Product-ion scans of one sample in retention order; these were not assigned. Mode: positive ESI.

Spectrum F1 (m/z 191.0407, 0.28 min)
strong (>30%): 191.0407
medium (5-30%): 173.0301 135.0032 80.9481 62.9822
weak (<5%): 132.9876 134.0192 174.0142 146.0273 82.9451 174.0334 133.0650 174.9985 83.0218 132.8899 84.0809 88.0394 100.0217

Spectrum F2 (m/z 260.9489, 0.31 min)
strong (>30%): 135.0032 80.9481 82.9451
weak (<5%): 229.0323 136.0067 244.1180 216.1234

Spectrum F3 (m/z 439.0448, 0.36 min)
strong (>30%): 149.0188 176.0662 80.9481 154.9694
medium (5-30%): 135.0031 82.9451 258.9801 62.9822 266.9330 264.9366 177.0692
weak (<5%): 234.9813 402.9073 227.2381 91.8920 182.8887 80.8931 193.7985

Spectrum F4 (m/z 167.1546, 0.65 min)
strong (>30%): 84.9599
medium (5-30%): 102.9705 120.0811 167.1546 121.0844 125.9866
weak (<5%): 143.9972 120.9812 128.0196

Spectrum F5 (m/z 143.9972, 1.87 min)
strong (>30%): 84.9599
medium (5-30%): 100.1122 114.1154 102.9704
weak (<5%): 72.0811 121.9664 120.9811 122.0196 120.0238 125.9866

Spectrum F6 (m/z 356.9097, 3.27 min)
strong (>30%): 90.9768 220.9349
medium (5-30%): 288.9229
weak (<5%): 337.2216 291.1166 74.0968 271.1094 138.1124 155.0121

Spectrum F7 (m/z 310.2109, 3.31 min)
strong (>30%): 250.1782
medium (5-30%): 251.1818 85.0285
weak (<5%): 169.0008 301.1045 281.1526 195.9977 60.9886 101.9270 58.0656

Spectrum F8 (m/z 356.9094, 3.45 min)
strong (>30%): 90.9768 220.9348
medium (5-30%): 288.9219
weak (<5%): 282.3187 108.0418 326.0803 181.0105 75.0957 80.1027 70.9996

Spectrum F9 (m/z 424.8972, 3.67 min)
strong (>30%): 90.9768 220.9351
medium (5-30%): 288.9224 80.9481 311.0520 158.9644 200.9472 209.0678
weak (<5%): 262.1530

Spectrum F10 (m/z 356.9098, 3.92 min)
strong (>30%): 90.9767 220.9349
medium (5-30%): 288.9222 309.9698
weak (<5%): 286.8235 189.9833 230.7481 106.9799 94.1257 213.8994 76.9529

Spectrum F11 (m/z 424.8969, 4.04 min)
strong (>30%): 90.9768 220.9349 288.9224
medium (5-30%): 101.0599 80.9481
weak (<5%): 206.9915 83.0172 225.7456 384.2830 59.8926

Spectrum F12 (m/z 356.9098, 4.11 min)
strong (>30%): 90.9768 220.9348
medium (5-30%): 288.9217 91.8916
weak (<5%): 80.9481 298.9604 208.8842 155.0295 131.0085 104.8735 193.8904 53.0841 82.8819

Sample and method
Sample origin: Homo sapiens
Instrument: Q Exactive
Material: serum
Title: U19 T1000 Serum Untargeted Metabolomics
